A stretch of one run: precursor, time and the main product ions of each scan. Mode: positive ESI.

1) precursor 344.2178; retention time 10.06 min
Ion m/z   rel_int
55.058    45
69.073    108
70.069    100
72.083    265
86.098    999
114.091   195
144.102   215
158.058   51
173.128   73
203.137   290
256.118   60

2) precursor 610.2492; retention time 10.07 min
Ion m/z   rel_int
70.069    40
116.073   123
136.075   999
147.065   50
221.079   69
266.992   84
279.129   95
299.143   77
327.130   60
332.119   97
355.070   188
467.178   227
467.195   182
495.161   110
495.185   254
592.193   63
592.256   54
610.255   187

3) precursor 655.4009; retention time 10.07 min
Ion m/z   rel_int
86.098    150
132.103   65
157.134   771
185.130   857
203.138   63
245.190   61
316.121   62
316.223   999
338.209   71
411.231   47
637.213   98
655.395   385

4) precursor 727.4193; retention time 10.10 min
Ion m/z   rel_int
130.087   264
229.155   470
231.170   57
257.149   501
387.255   49
388.172   136
388.244   999

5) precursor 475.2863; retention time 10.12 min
Ion m/z   rel_int
70.067    104
72.082    126
86.099    228
116.072   49
130.083   78
144.096   46
154.075   135
162.101   102
170.083   114
203.116   70
217.084   71
217.134   129
228.098   93
231.078   107
231.105   62
231.166   999
235.144   54
243.112   53
245.127   407
262.100   44
357.146   52
365.103   52
367.171   52
411.175   69
429.175   88
457.198   151
457.232   113
475.293   76

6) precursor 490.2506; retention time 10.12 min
Ion m/z   rel_int
70.067    103
120.082   80
121.082   44
154.071   99
217.130   69
218.135   77
245.126   856
246.130   999
249.163   52
250.163   60
280.092   85
347.171   128
393.171   87

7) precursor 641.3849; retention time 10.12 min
Ion m/z   rel_int
86.097    218
132.102   56
143.117   59
171.112   211
189.123   166
257.191   46
302.207   999

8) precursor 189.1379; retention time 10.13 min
Ion m/z   rel_int
65.036    43
77.038    31
79.048    24
107.079   37
117.057   43
117.064   29
118.067   29
120.086   29
130.069   81
131.062   81
131.074   30
132.086   41
133.072   31
133.080   82
134.091   31
143.057   42
144.074   32
145.075   213
146.080   59
146.094   204
147.087   172
156.073   55
158.100   78
171.086   23
172.104   35
173.064   70
174.109   111
189.137   999

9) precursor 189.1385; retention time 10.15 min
Ion m/z   rel_int
77.041    41
89.036    33
91.050    100
117.057   50
119.061   38
128.048   53
128.062   53
131.056   67
131.072   120
132.070   53
134.096   94
144.072   42
145.078   77
146.054   42
146.091   63
146.109   42
147.066   56
147.087   141
147.094   254
157.089   44
159.090   147
160.108   118
170.098   45
171.058   61
172.102   46
173.103   46
173.112   61
189.137   999

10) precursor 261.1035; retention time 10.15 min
Ion m/z   rel_int
70.068    825
91.056    580
98.061    86
107.053   70
119.050   486
136.076   999
137.073   47
147.042   46
153.065   127
154.075   416
174.022   47
188.111   52
220.031   57
233.127   131
243.112   55

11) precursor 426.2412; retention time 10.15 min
Ion m/z   rel_int
70.068    364
72.083    162
73.084    153
84.051    79
110.075   91
116.072   384
120.085   155
136.078   315
150.063   76
154.070   130
157.085   93
201.114   122
202.127   289
211.103   107
211.115   90
215.137   163
216.142   127
217.141   82
224.108   74
245.127   999
261.114   80
269.134   81
283.143   145
311.160   261
390.209   146
408.166   75
408.225   100
408.263   75

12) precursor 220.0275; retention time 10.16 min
Ion m/z   rel_int
56.967    86
70.067    48
105.995   98
117.995   83
133.985   99
133.995   44
135.089   66
157.992   72
170.995   75
172.008   524
174.021   999
192.027   92
202.015   406
205.154   109
220.028   367

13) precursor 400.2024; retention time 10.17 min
Ion m/z   rel_int
70.067    65
86.099    66
98.098    52
116.070   142
144.102   999
227.108   43
229.152   99
255.118   99
257.185   337
285.175   49

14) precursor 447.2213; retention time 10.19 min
Ion m/z   rel_int
70.067    33
72.090    11
86.099    30
120.082   29
137.057   23
152.110   40
154.094   8
188.108   9
213.125   148
215.110   29
226.105   20
227.077   10
232.097   45
232.111   40
233.091   20
233.166   20
277.079   43
279.097   33
304.156   34
332.169   77
350.152   61
350.177   140
363.037   25
411.185   40
429.083   27
429.150   27
429.190   41
447.217   999

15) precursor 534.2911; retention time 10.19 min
Ion m/z   rel_int
70.068    122
136.076   146
141.102   153
144.098   24
166.089   17
169.096   339
204.060   29
207.105   93
207.118   20
235.105   31
235.116   21
237.099   31
240.135   236
240.151   37
254.102   32
295.157   70
353.156   128
353.177   51
375.199   401
387.207   40
403.176   41
403.194   95
403.216   82
516.178   46
516.292   77
534.298   999

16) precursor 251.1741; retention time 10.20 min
Ion m/z   rel_int
70.071    34
77.040    126
79.057    72
91.052    58
95.061    164
107.052   70
121.067   70
133.077   31
135.045   117
135.091   70
137.107   666
149.064   58
149.107   33
159.018   34
177.051   210
187.056   120
191.035   33
191.151   28
205.055   43
205.135   87
205.161   29
205.177   72
205.183   48
233.047   31
233.163   31
251.176   999

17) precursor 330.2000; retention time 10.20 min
Ion m/z   rel_int
70.066    354
72.083    739
77.041    116
84.048    194
86.098    999
98.987    53
110.072   83
114.095   226
125.034   89
144.102   63
171.083   104
171.155   104
189.126   690
194.147   110
197.086   74
214.090   77
218.092   78
222.150   79
224.096   158
240.147   41
240.163   143
284.119   89
284.173   200
294.046   91
312.099   93
330.199   192

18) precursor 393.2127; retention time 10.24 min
Ion m/z   rel_int
86.098    329
120.081   788
143.070   194
144.067   117
144.083   175
154.064   212
155.073   121
156.076   183
166.086   999
168.083   251
171.114   223
177.106   140
180.076   109
181.071   197
182.061   197
205.093   209
223.097   97
223.111   569
228.133   123
229.103   123
230.084   99
238.101   326
243.111   228
247.098   230
256.101   234
274.097   188
280.119   394
375.197   488

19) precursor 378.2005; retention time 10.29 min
Ion m/z   rel_int
70.066    79
91.054    37
180.061   267
211.125   44
233.119   79
261.107   42
265.069   98
279.131   861
290.116   44
314.100   57
332.196   39
342.091   48
360.169   41
378.195   999

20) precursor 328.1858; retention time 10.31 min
Ion m/z   rel_int
55.058    146
70.068    78
72.083    999
91.053    59
99.090    52
112.074   44
118.091   56
125.071   46
155.111   65
171.121   54
178.052   55
183.118   140
211.109   45
215.015   46
240.139   64
282.184   592
328.188   113

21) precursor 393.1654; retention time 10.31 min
Ion m/z   rel_int
130.065   337
143.071   214
144.079   999
146.061   178
154.063   292
156.080   636
166.066   150
167.072   178
168.080   560
170.060   513
180.076   184
182.088   150
184.075   437
196.077   221
210.092   156
214.085   258
228.063   257
228.096   154
229.094   378
230.080   605
247.106   571
256.092   357
256.105   181
270.103   217
274.107   282
329.118   282
347.119   240
393.161   585

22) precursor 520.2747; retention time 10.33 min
Ion m/z   rel_int
70.067    310
86.097    47
120.082   118
144.094   45
149.040   62
162.095   48
167.076   98
169.125   156
183.149   629
185.092   155
207.114   127
209.087   91
211.138   165
211.149   248
242.154   59
264.135   246
286.179   999
292.118   86
314.137   157
332.155   92
349.189   47
377.210   123
416.020   103
417.243   77
421.221   104
502.202   57
502.213   57
502.227   212

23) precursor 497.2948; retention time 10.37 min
Ion m/z   rel_int
70.069    165
108.085   44
116.074   161
144.103   365
146.117   65
173.083   112
197.082   60
200.105   113
213.124   999
214.137   47
233.097   65
285.157   72
326.188   58
354.211   60
409.135   86
462.190   92
479.214   210

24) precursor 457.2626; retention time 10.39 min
Ion m/z   rel_int
70.068    290
72.083    252
84.042    66
86.097    247
112.075   76
116.069   188
131.113   71
140.071   195
201.126   400
213.122   999
215.132   420
217.139   220
220.058   61
225.127   108
228.130   140
229.119   804
229.143   70
229.156   78
243.137   997
245.129   113
341.161   76
341.222   152
342.188   257
342.207   465
352.225   116
398.163   62
411.180   125
421.074   63

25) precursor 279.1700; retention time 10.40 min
Ion m/z   rel_int
65.041    58
86.099    706
93.035    50
103.056   59
120.081   436
121.030   96
149.024   999
166.085   151
201.046   108

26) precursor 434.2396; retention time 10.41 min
Ion m/z   rel_int
70.068    138
72.053    60
82.068    43
86.097    230
116.067   128
136.082   69
142.089   156
144.060   143
144.068   43
144.102   999
162.076   744
178.088   71
178.098   48
189.085   65
203.116   51
211.142   121
221.124   62
245.115   112
257.141   95
257.187   190
275.159   726
285.179   140
303.154   290
342.134   110
407.149   72
416.172   73

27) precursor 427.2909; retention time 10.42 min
Ion m/z   rel_int
70.067    312
86.097    65
111.044   49
130.049   107
169.134   999
175.088   93
181.090   94
185.172   127
187.080   128
197.116   345
197.127   917
198.130   412
229.150   71
235.088   144
247.133   74
252.128   111
283.159   79
310.213   227
325.117   84
352.166   132

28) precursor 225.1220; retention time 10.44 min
Ion m/z   rel_int
70.067    91
71.051    46
77.041    144
118.995   119
134.059   95
135.006   127
135.019   63
138.089   128
164.968   122
165.136   140
166.976   176
191.006   75
192.006   76
192.999   852
207.027   118
207.107   157
209.023   999
209.035   589

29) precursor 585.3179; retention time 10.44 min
Ion m/z   rel_int
70.068    244
72.083    134
84.044    130
86.097    335
201.124   999
213.128   390
226.105   142
226.122   376
227.100   188
227.110   154
229.117   678
242.153   623
244.123   356
296.154   122
296.168   135
342.201   391
353.185   325
355.121   371
355.139   222
357.215   372
364.170   150
373.180   152
426.209   276
452.248   268
454.192   419
470.243   273
470.268   358
567.264   150

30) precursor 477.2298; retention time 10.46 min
Ion m/z   rel_int
70.069    21
72.085    29
84.049    31
86.099    32
112.074   18
116.082   55
158.059   96
192.071   12
209.114   62
209.133   37
227.102   13
252.117   27
269.129   28
279.128   71
334.177   31
362.187   49
380.170   100
413.157   17
433.215   35
441.185   36
459.183   246
459.221   18
477.226   999

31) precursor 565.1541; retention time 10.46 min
Ion m/z   rel_int
86.099    201
213.128   435
219.069   241
300.112   188
325.066   587
337.154   398
349.067   658
357.068   205
373.093   209
379.077   686
385.072   213
391.083   322
397.074   324
409.095   548
415.097   221
427.107   896
433.100   338
437.194   454
475.134   532
481.107   238
511.101   429
511.145   735
529.126   811
547.096   254
547.144   571
547.221   317
547.264   793
565.149   999

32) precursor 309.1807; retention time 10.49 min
Ion m/z   rel_int
53.041    97
65.042    80
72.083    245
81.036    999
89.045    172
91.057    150
95.054    81
117.034   332
119.052   72
135.040   77
136.077   779
145.030   499
147.044   121
149.060   81
150.091   698
151.076   204
162.100   127
177.055   714
193.088   529
196.048   70
210.112   719
245.117   208
249.079   79
263.149   162
263.174   135
291.118   198
291.136   113
309.178   608

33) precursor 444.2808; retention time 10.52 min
Ion m/z   rel_int
72.082    499
86.099    170
132.062   169
136.075   450
141.097   262
152.075   181
179.121   196
186.119   999
200.129   415
214.104   403
214.115   295
217.108   162
228.116   222
228.128   249
231.164   307
242.067   171
246.077   173
251.097   814
279.094   797
289.099   187
297.092   664
313.191   195
329.179   400
398.161   329
398.203   659
426.103   152
426.205   455
426.270   152

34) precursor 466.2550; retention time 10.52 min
Ion m/z   rel_int
70.068    241
86.101    143
116.074   44
136.077   252
144.102   982
148.060   75
151.083   101
172.043   54
186.103   112
214.111   120
257.188   313
261.141   133
261.164   66
285.187   104
353.185   155
448.141   131
448.171   131
448.226   305
448.240   544
466.255   999

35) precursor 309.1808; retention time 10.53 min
Ion m/z   rel_int
55.058    141
72.082    222
81.035    721
89.038    201
91.054    181
107.052   196
117.034   255
119.045   194
121.069   209
136.074   635
145.027   699
149.057   290
150.092   436
151.079   160
177.052   915
177.089   252
178.057   142
178.082   285
178.099   158
180.101   287
193.083   511
210.109   567
217.063   175
235.140   145
249.065   187
249.097   300
291.119   223
309.177   999

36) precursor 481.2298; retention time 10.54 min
Ion m/z   rel_int
70.069    173
120.083   87
144.099   301
173.129   156
195.079   83
227.104   45
241.153   999
275.138   66
281.119   215
317.150   53
329.087   54
350.125   55
463.196   43
463.252   170
481.232   455

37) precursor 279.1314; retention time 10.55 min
Ion m/z   rel_int
65.040    62
93.032    52
120.080   41
121.027   131
149.022   999
169.075   144
201.042   112

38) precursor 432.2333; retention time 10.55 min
Ion m/z   rel_int
70.068    299
72.082    417
86.099    497
100.071   357
128.073   202
130.045   153
156.072   669
158.115   224
174.110   883
186.062   243
198.079   377
202.074   254
204.101   510
209.067   258
213.112   261
216.090   590
217.138   526
227.078   269
239.075   276
254.080   427
280.151   597
282.142   150
378.143   521
388.160   176
414.148   908
414.158   999
414.177   908
432.235   556

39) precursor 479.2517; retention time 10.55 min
Ion m/z   rel_int
70.065    124
86.098    451
110.067   186
116.069   239
120.075   113
120.084   648
140.065   315
148.063   306
162.100   113
191.118   999
198.115   166
219.098   175
219.120   503
231.156   180
237.136   137
248.101   186
261.132   143
261.147   908
263.079   192
263.135   144
305.161   155
332.197   269
378.116   172
382.160   260
443.154   405
461.175   794
461.213   635
461.251   254

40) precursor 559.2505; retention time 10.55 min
Ion m/z   rel_int
70.065    55
86.099    205
120.080   519
144.080   106
169.057   172
171.094   303
175.102   117
177.102   205
219.102   65
324.188   119
327.132   120
345.161   738
356.106   83
362.132   168
372.214   128
373.135   490
373.157   999
398.210   176
402.208   88
409.123   89
426.156   182
444.168   186
444.198   881
497.211   148
497.231   98
541.238   154
541.265   154
559.253   730

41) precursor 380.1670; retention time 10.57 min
Ion m/z   rel_int
69.073    53
72.083    290
86.098    634
175.084   95
185.165   999
213.159   227
221.125   95
267.078   52
267.090   181
334.132   44
362.190   106
380.164   234

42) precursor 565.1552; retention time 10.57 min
Ion m/z   rel_int
295.064   586
307.063   248
308.058   181
321.078   471
325.073   729
333.064   188
349.063   335
349.080   265
363.078   307
363.113   184
379.081   662
389.110   203
391.079   572
403.074   310
409.092   415
427.097   863
433.086   466
463.119   249
475.115   393
481.110   999
499.111   273
511.122   899
511.149   335
521.208   176
529.124   458
547.141   241
547.162   389
565.149   642

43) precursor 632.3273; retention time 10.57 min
Ion m/z   rel_int
180.064   75
245.113   74
293.147   999
340.186   72
362.165   303

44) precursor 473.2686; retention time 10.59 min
Ion m/z   rel_int
70.067    155
86.097    44
116.072   97
120.080   98
144.102   233
213.123   999
215.136   62
231.133   53
233.164   55
241.116   154
259.131   44
340.185   137
358.204   55
429.292   55
455.198   46

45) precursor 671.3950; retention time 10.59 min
Ion m/z   rel_int
86.097    128
132.102   61
173.126   123
201.125   369
219.134   347
332.219   999
671.393   62

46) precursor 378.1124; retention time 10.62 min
Ion m/z   rel_int
56.965    228
70.072    252
118.080   421
132.054   198
136.005   377
150.983   529
153.060   213
154.019   561
171.084   225
185.032   234
187.036   236
191.062   238
235.073   396
235.142   826
241.131   267
249.088   204
251.098   273
267.105   633
268.086   353
269.119   212
295.077   222
295.099   999
295.120   222
314.122   305
315.120   229
332.144   236
350.142   726
360.153   327

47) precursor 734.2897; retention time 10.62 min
Ion m/z   rel_int
116.076   50
225.113   70
252.110   148
295.103   120
297.037   282
340.179   86
351.123   175
362.165   67
363.173   134
366.109   112
376.185   91
394.085   232
394.106   93
394.127   139
394.157   93
394.182   93
394.205   371
395.109   604
395.137   532
395.177   766
395.219   488
395.246   488
509.168   897
510.160   999
510.178   475
553.272   165
619.238   116
634.225   118

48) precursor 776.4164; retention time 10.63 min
Ion m/z   rel_int
70.068    81
116.069   56
181.100   75
213.122   999
229.156   279
322.160   53
322.180   73
340.187   82
362.159   99
419.233   61
433.156   62
436.183   46
436.202   62
436.219   46
437.179   186
437.212   372
437.238   968
438.117   62
733.271   60
758.219   41
776.414   124

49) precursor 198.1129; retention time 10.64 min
Ion m/z   rel_int
56.966    347
80.047    457
84.046    187
99.044    51
104.060   104
106.003   105
108.042   212
109.992   107
121.991   254
126.051   172
135.989   179
136.006   238
139.053   271
166.069   428
167.071   396
182.092   999

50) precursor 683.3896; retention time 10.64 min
Ion m/z   rel_int
70.070    56
72.082    327
86.098    133
116.066   72
128.112   171
159.093   42
185.166   194
189.121   999
213.158   233
213.173   98
227.185   76
245.193   79
255.170   950
326.195   121
340.187   341
343.145   62
343.176   62
344.121   47
344.158   94
344.167   62
344.214   807
344.253   156
362.179   48
378.134   65
531.189   116
647.245   86
665.212   87
665.325   173

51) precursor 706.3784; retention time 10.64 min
Ion m/z   rel_int
116.070   58
295.161   165
337.177   42
340.175   42
362.167   118
363.161   65
366.201   999
366.228   54
367.063   43
367.134   152
367.170   54
367.201   796
367.235   76
378.124   160
436.187   47
436.211   41
706.381   120

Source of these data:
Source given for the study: vinegar
Acquired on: Agilent 5977B,  TripleTOF5600
Run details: material: commercial vinegar
Project: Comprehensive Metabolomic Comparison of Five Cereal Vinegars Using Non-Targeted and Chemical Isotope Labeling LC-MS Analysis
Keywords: GC-MS, LC-MS
